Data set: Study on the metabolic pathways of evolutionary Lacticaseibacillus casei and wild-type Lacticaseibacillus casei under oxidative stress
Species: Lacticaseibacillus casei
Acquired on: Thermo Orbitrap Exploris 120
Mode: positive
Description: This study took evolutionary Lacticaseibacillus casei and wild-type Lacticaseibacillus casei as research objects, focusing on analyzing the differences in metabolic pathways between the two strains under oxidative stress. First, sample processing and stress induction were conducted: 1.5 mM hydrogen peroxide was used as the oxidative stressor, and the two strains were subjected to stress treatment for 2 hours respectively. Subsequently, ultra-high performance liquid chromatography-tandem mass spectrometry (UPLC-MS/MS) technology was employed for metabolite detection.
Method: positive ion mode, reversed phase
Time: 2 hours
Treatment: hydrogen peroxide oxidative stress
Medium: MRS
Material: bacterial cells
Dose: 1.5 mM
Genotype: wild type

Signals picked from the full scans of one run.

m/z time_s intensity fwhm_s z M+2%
281.1495 168 2.2e6 3 - -
143.1180 168 8.9e6 3 1 -
187.1316 168 7.7e6 2 2 -
132.1020 168 7.6e6 5 1 -
86.0965 168 2.4e6 15 - -
171.1129 169 4.0e6 3 - -
517.7727 169 4.5e6 2 2 -
697.3147 169 3.8e6 4 - -
310.1400 169 3.5e6 2 1 -
236.6478 169 3.0e6 2 2 -
467.9042 169 2.8e6 2 3 -
531.5857 169 2.4e6 2 3 -
480.7232 169 2.1e6 2 2 -
534.2602 169 1.3e7 2 2 -
260.1606 169 7.7e6 3 1 -
233.1497 169 5.9e6 2 1 -
251.1502 169 4.4e6 2 - -
441.7251 169 4.4e6 3 2 -
263.1734 169 3.6e6 10 2 -
288.1920 169 2.9e6 2 - -
362.1915 169 2.3e6 2 1 -
274.1763 170 3.1e6 3 - -
399.2171 170 2.9e6 2 2 -
253.1294 170 2.1e6 2 - -
219.1289 170 8.7e6 2 2 -
751.3746 170 7.3e6 2 1 10
424.1474 170 6.1e6 2 2 -
505.2359 170 3.9e6 2 2 -
471.2567 170 3.6e6 2 1 -
262.1524 170 1.1e7 2 3 -
372.2062 170 8.6e6 2 2 -
392.7250 170 7.5e6 2 2 -
576.7863 170 7.2e6 2 2 -
256.1488 170 5.8e6 2 3 -
304.1868 170 3.7e6 2 1 -
415.2117 170 3.0e6 3 2 -
237.1234 170 2.5e6 2 - -
618.7840 170 2.3e6 2 2 -
847.2880 170 1.9e6 2 1 -
440.2139 170 1.0e7 2 2 -
416.2143 170 4.3e6 4 1 -
326.6381 170 3.9e6 3 2 -
779.4167 170 3.3e6 2 1 -
343.1849 170 2.6e6 2 2 -
574.2719 170 2.5e6 2 3 -
512.2466 171 1.2e7 3 2 -
469.2221 171 2.9e6 2 2 -
295.1508 171 2.2e6 2 - -
696.3321 171 1.0e7 3 1 -
524.7626 171 3.7e6 2 - -
634.2868 171 3.3e6 3 - -
347.1927 171 8.8e6 2 1 -
223.1077 171 8.4e6 2 1 -
347.6798 171 4.8e6 2 - -
400.7170 171 2.6e6 2 - -
592.2703 171 2.3e6 2 - -
237.6190 171 2.1e6 2 - -
431.2499 171 2.1e6 2 - -
644.3371 171 2.0e6 2 - -
521.2453 171 1.9e6 6 1 -
281.1495 172 7.3e6 2 1 -
490.7249 172 7.2e6 2 2 -
189.0871 172 6.3e6 4 - -
488.1767 172 3.5e6 2 2 -
439.7278 172 3.3e6 2 - -
219.1341 172 2.6e6 2 - -
293.6816 172 2.3e6 2 - -
419.2140 172 1.0e7 3 2 -
509.2323 172 6.0e6 3 2 -
526.2423 172 5.0e6 3 2 -
701.3592 172 4.4e6 2 1 -
470.2125 172 3.9e6 4 2 -
437.2027 172 3.8e6 2 1 -
682.8308 172 2.5e6 2 1 -
620.2774 172 5.0e6 2 1 -
432.2087 172 4.7e6 3 - -
381.7112 172 4.7e6 2 2 -
266.1297 172 3.5e6 2 2 -
598.2682 172 3.3e6 3 2 -
699.3309 172 2.8e6 2 1 -
604.2952 172 2.8e6 2 1 -
837.3644 172 2.1e6 3 3 -
669.3211 172 9.4e6 3 1 -
246.1449 172 9.3e6 2 1 -
180.1363 172 2.5e6 3 - -
698.7836 172 2.2e6 3 2 -
773.3186 172 2.0e6 2 2 -
552.2062 172 2.0e6 2 2 -
470.2361 173 1.1e7 2 2 -
441.7015 173 7.1e6 2 2 -
525.2543 173 6.9e6 2 2 -
399.1932 173 5.9e6 3 2 -
402.1927 173 5.6e6 2 2 -
79.8695 173 3.0e6 1 - -
335.1635 173 2.8e6 3 2 -
432.7202 173 2.7e6 3 2 -
786.3641 173 2.5e6 2 1 -
456.7296 173 2.2e6 2 - -
541.2491 173 1.2e7 2 2 -
400.2196 173 9.6e6 3 1 -
418.7042 173 7.6e6 2 - -
642.3097 173 5.3e6 2 1 -
355.1613 173 3.3e6 2 - -
390.1934 173 3.1e6 2 2 -
546.2824 173 3.0e6 4 2 -
836.4025 173 2.5e6 2 1 -
497.1892 173 2.3e6 2 3 -
399.2171 173 2.3e6 2 - -
227.1264 173 2.3e6 3 - -
797.3800 173 5.5e6 3 1 -
79.8697 173 4.5e6 1 - -
799.8463 173 3.7e6 3 2 -
387.2243 173 3.2e6 2 - -
597.7922 173 3.0e6 3 - -
79.9254 173 3.0e6 2 - -
363.2005 173 2.4e6 2 2 -
247.1289 173 1.5e7 2 1 -
618.7971 173 4.6e6 3 2 -
271.6322 173 2.0e6 2 - -
477.2194 174 1.3e7 2 1 -
300.6711 174 6.6e6 3 2 -
167.0997 174 4.7e6 2 - -
357.2134 174 4.7e6 2 1 -
315.1479 174 2.8e6 2 2 -
237.6497 174 2.7e6 3 2 -
569.7594 174 2.6e6 3 2 -
299.6815 174 2.5e6 3 - -
641.3277 174 2.4e6 2 - -
653.8240 174 2.1e6 2 - -
360.2129 174 1.3e7 2 1 -
442.2417 174 6.1e6 2 1 -
333.1931 174 2.7e6 2 1 -
612.2993 174 1.2e7 5 1 -
465.2382 174 8.5e6 2 2 -
179.1284 174 5.3e6 2 - -
385.1778 174 2.3e6 2 - -
262.1526 174 2.0e6 2 3 -
290.1604 175 2.9e6 2 - -
540.2794 175 2.3e6 2 - -
504.2490 175 1.3e7 3 2 -
458.2248 175 1.2e7 2 1 -
499.2150 175 7.2e6 3 1 -
317.1821 175 4.3e6 4 - -
463.2465 175 4.3e6 3 2 -
639.3111 175 3.9e6 3 1 -
437.2151 175 3.7e6 2 - -
405.2115 175 3.4e6 2 2 -
290.1712 175 3.3e6 4 - -
479.5796 175 3.2e6 2 3 -
486.2584 175 3.0e6 2 - -
534.2397 175 2.5e6 2 - -
855.8734 175 2.5e6 2 2 -
537.2788 175 2.2e6 2 - -
475.2460 175 2.1e6 3 - -
208.6470 175 1.9e6 6 - -
662.8157 175 6.3e6 2 2 -
243.1339 175 6.2e6 2 - -
584.3038 175 5.7e6 2 1 -
288.1918 175 4.9e6 2 - -
515.2460 175 4.9e6 3 - -
489.2249 175 4.8e6 2 - -
459.2453 175 4.2e6 2 - -
442.1928 175 3.7e6 3 2 -
373.7002 175 2.5e6 2 - -
379.6934 175 2.2e6 3 - -
409.9657 175 2.2e6 3 2 -
424.5437 175 2.2e6 2 - -
261.1445 175 1.2e7 2 1 -
487.2530 175 5.6e6 2 1 -
453.5543 175 4.9e6 2 3 -
626.7801 175 2.4e6 2 2 -
480.7224 175 2.1e6 4 2 -
472.2274 176 1.4e7 4 2 -
654.3020 176 1.2e7 3 2 -
456.1999 176 1.1e7 2 2 -
526.2628 176 1.1e7 2 1 -
582.2890 176 8.1e6 2 1 -
629.7995 176 7.3e6 3 1 -
304.1505 176 6.0e6 2 1 -
570.2888 176 5.4e6 2 1 -
724.4108 176 5.4e6 2 1 -
584.3397 176 5.1e6 3 1 -
408.1984 176 5.1e6 3 2 -
348.1772 176 4.1e6 2 2 -
244.1292 176 3.5e6 2 - -
628.7917 176 2.8e6 2 - -
366.1775 176 2.2e6 1 - -
436.2163 176 2.1e6 3 - -
505.7307 176 1.4e7 3 2 -
489.7300 176 1.3e7 2 2 -
652.6382 176 1.3e7 2 3 -
343.1975 176 1.2e7 3 1 -
526.2426 176 8.7e6 2 2 -
487.2391 176 7.5e6 2 3 -
674.8290 176 7.4e6 3 2 -
323.6707 176 6.9e6 2 2 -
730.3573 176 6.1e6 2 2 -
388.2190 176 3.8e6 2 - -
571.6118 176 3.7e6 2 3 -
234.1341 176 3.0e6 3 - -
473.2301 176 3.0e6 3 - -
490.4822 176 2.8e6 2 - -
747.8590 176 2.7e6 3 2 -
911.3923 176 2.6e6 2 1 -
772.3108 176 2.4e6 3 1 -
329.1819 176 2.3e6 4 - -
361.1717 176 2.2e6 3 - -
283.6502 176 2.1e6 2 - -
600.2618 176 2.0e6 1 - -
679.8289 176 1.9e6 2 - -
489.9811 176 9.9e6 2 - -
573.9484 176 3.3e6 2 3 -
697.3129 176 2.5e6 3 - -
855.3849 176 2.1e6 4 - -
493.2522 176 2.0e6 2 - -
276.1555 177 8.7e6 3 1 -
465.7300 177 3.0e6 3 - -
377.6719 177 2.4e6 2 - -
637.9713 177 2.0e6 2 - -
291.6659 177 9.6e6 2 2 -
286.1761 177 5.5e6 10 - -
867.3850 177 5.4e6 2 1 -
438.7382 177 5.4e6 2 2 -
754.3367 177 5.3e6 2 1 -
522.2662 177 4.7e6 3 3 -
267.6372 177 4.0e6 2 2 -
315.1481 177 3.8e6 2 2 -
703.8374 177 3.4e6 3 2 -
563.2829 177 2.7e6 2 2 -
74.0926 177 2.7e6 3 - -
478.7301 177 2.0e6 2 - -
74.1484 177 1.9e6 2 - -
219.1341 177 1.0e7 2 1 -
306.6532 177 8.3e6 3 2 -
334.1611 177 6.1e6 2 1 -
423.2095 177 5.8e6 3 2 -
312.1920 177 5.7e6 2 1 -
180.1363 177 5.5e6 2 - -
411.7274 177 5.4e6 2 - -
332.1819 177 5.0e6 2 - -
568.6167 177 4.2e6 2 3 -
359.2655 177 2.9e6 2 - -
457.2408 177 2.7e6 4 - -
712.3263 177 2.5e6 3 - -
695.3434 177 2.2e6 3 2 -
272.1604 177 2.1e6 7 - -
471.9042 177 2.1e6 3 - -
105.0699 177 2.1e6 2 - -
228.1706 177 2.0e6 1 - -
412.2253 177 1.1e7 2 2 -
632.3168 177 5.7e6 3 2 -
391.2197 177 5.0e6 2 - -
228.1343 177 4.9e6 3 - -
495.2571 177 4.9e6 3 1 -
632.0656 177 4.6e6 3 2 -
593.7760 177 3.8e6 3 2 -
122.0965 177 3.4e6 2 - -
321.1846 177 3.0e6 3 - -
842.4195 177 2.6e6 2 3 -
211.1078 177 2.4e6 3 - -
286.1400 177 2.1e6 2 - -
499.2878 178 6.4e6 2 1 -
466.5725 178 4.2e6 2 3 -
597.7914 178 4.1e6 2 2 -
564.7674 178 3.6e6 2 2 -
460.7148 178 3.0e6 2 2 -
344.6612 178 2.9e6 2 - -
371.1988 178 2.3e6 4 - -
306.6772 178 1.2e7 2 2 -
519.2414 178 4.6e6 1 - -
221.6241 178 3.2e6 3 - -
463.2207 178 2.6e6 4 2 -
204.1363 178 2.4e6 2 - -
658.3037 178 2.2e6 3 - -
373.2085 178 4.5e6 4 - -
622.8072 178 4.5e6 2 2 -
769.8570 178 3.7e6 3 2 -
336.1899 178 3.2e6 3 - -
627.3147 178 2.5e6 5 - -
510.9040 178 2.4e6 2 3 -
335.1878 178 2.1e6 4 - -
454.2659 178 2.0e6 3 - -
714.3432 179 4.7e6 2 1 -
215.1391 179 2.4e6 3 - -
300.6709 179 2.4e6 3 - -
357.6749 179 2.1e6 2 - -
306.1451 179 2.0e6 2 - -
524.7809 179 1.1e7 2 2 -
514.2439 179 7.0e6 2 2 -
810.3635 179 6.7e6 2 1 -
302.1710 179 6.1e6 2 - -
399.1931 179 4.9e6 4 2 -
510.1834 179 3.7e6 2 - -
367.1614 179 3.7e6 3 - -
385.2203 179 2.6e6 2 - -
575.2665 179 2.4e6 2 2 -
380.1945 179 2.4e6 2 - -
761.8421 179 2.2e6 2 2 -
505.2573 179 2.0e6 2 - -
519.2296 179 1.3e7 1 1 -
271.1765 179 1.2e7 2 2 -
679.3534 179 6.6e6 2 1 -
626.3149 179 6.5e6 3 - -
546.2601 179 3.5e6 2 2 -
578.2494 179 2.8e6 2 - -
683.3387 179 2.8e6 8 1 -
531.9380 179 2.4e6 2 3 -
516.7648 179 2.1e6 2 2 -
767.3697 179 4.6e6 3 1 -
418.2013 179 3.8e6 2 2 -
599.7950 179 3.1e6 2 - -
530.5980 179 2.8e6 2 3 -
497.2728 179 2.4e6 2 - -
642.3072 179 2.1e6 4 - -
375.1875 180 4.5e6 3 - -
654.8134 180 2.6e6 3 2 -
528.2793 180 2.5e6 2 - -
332.2182 180 1.3e7 2 1 -
744.6900 180 1.1e7 2 3 -
339.6640 180 7.7e6 2 2 -
588.2996 180 7.4e6 2 1 18
290.1711 180 5.7e6 3 - -
511.7729 180 4.4e6 2 2 -
600.6039 180 3.7e6 2 3 -
368.1752 180 2.8e6 3 - -
330.1657 180 2.5e6 2 - -
266.1605 180 2.3e6 5 - -
556.3090 180 2.1e6 2 - -
244.6575 180 2.0e6 4 - -
634.3213 180 5.9e6 3 2 -
298.6796 180 2.4e6 2 - -
519.2417 180 9.0e6 2 1 -
401.2033 180 6.3e6 2 1 -
611.6265 180 6.1e6 2 3 -
250.1367 180 4.4e6 3 2 -
610.7856 180 3.5e6 2 2 -
448.1834 180 3.3e6 2 - -
315.1817 180 3.0e6 2 - -
511.7489 180 2.8e6 2 2 -
572.2671 180 2.8e6 4 - -
387.1694 180 2.4e6 2 - -
265.1708 180 2.0e6 2 - -
461.7171 181 1.0e7 2 2 -
338.1454 181 7.1e6 2 2 -
485.3588 181 6.5e6 2 1 -
440.2362 181 6.2e6 2 2 -
213.1234 181 6.2e6 2 - -
712.3638 181 5.9e6 2 1 -
497.7326 181 5.0e6 2 2 -
710.3485 181 4.2e6 3 1 -
378.5334 181 3.8e6 2 3 -
823.3637 181 3.1e6 2 2 -
922.4277 181 2.7e6 2 1 -
641.8065 181 2.6e6 4 - -
421.2069 181 2.5e6 2 - -
281.1556 181 2.4e6 2 - -
398.6902 181 2.3e6 3 - -
456.2315 181 2.3e6 3 2 -
630.2727 181 2.1e6 4 - -
684.3061 181 2.1e6 2 2 -
300.2018 181 2.0e6 6 - -
833.3707 181 2.0e6 3 2 -
549.2463 181 1.1e7 2 3 -
728.8373 181 7.7e6 2 2 -
360.2132 181 4.4e6 2 - -
756.3538 181 4.3e6 2 - -
371.2290 181 3.7e6 2 - -
219.1288 181 3.7e6 2 - -
661.8258 181 3.0e6 2 2 -
563.7724 181 3.0e6 2 2 -
249.6735 181 2.9e6 2 - -
798.8605 181 2.5e6 3 2 -
650.9778 181 2.4e6 2 3 -
320.1819 181 2.3e6 2 - -
950.9440 181 1.2e7 2 2 -
267.4816 181 3.3e6 3 3 -
308.1709 181 2.8e6 2 2 -
484.7442 181 2.6e6 3 2 -
399.2356 181 2.4e6 2 - -
487.2314 181 2.4e6 3 - -
481.2455 181 2.2e6 3 2 -
476.2323 181 2.0e6 3 - -
671.9809 181 1.9e6 3 3 -
363.7114 182 9.3e6 3 2 -
634.2949 182 8.6e6 3 3 -
453.7197 182 8.4e6 2 2 -
800.3807 182 5.1e6 2 1 -
538.2863 182 3.2e6 2 2 -
720.8413 182 2.4e6 2 - -
414.2039 182 2.2e6 3 - -
440.2518 182 2.2e6 2 - -
617.3207 182 2.2e6 3 2 -
438.2444 182 2.1e6 2 - -
434.7123 182 1.9e6 3 - -
469.7146 182 1.3e7 2 2 -
736.3638 182 1.0e7 2 1 -
302.1441 182 7.9e6 2 2 -
368.6854 182 7.2e6 2 2 -
390.6926 182 6.1e6 3 2 -
433.5488 182 5.9e6 2 3 -
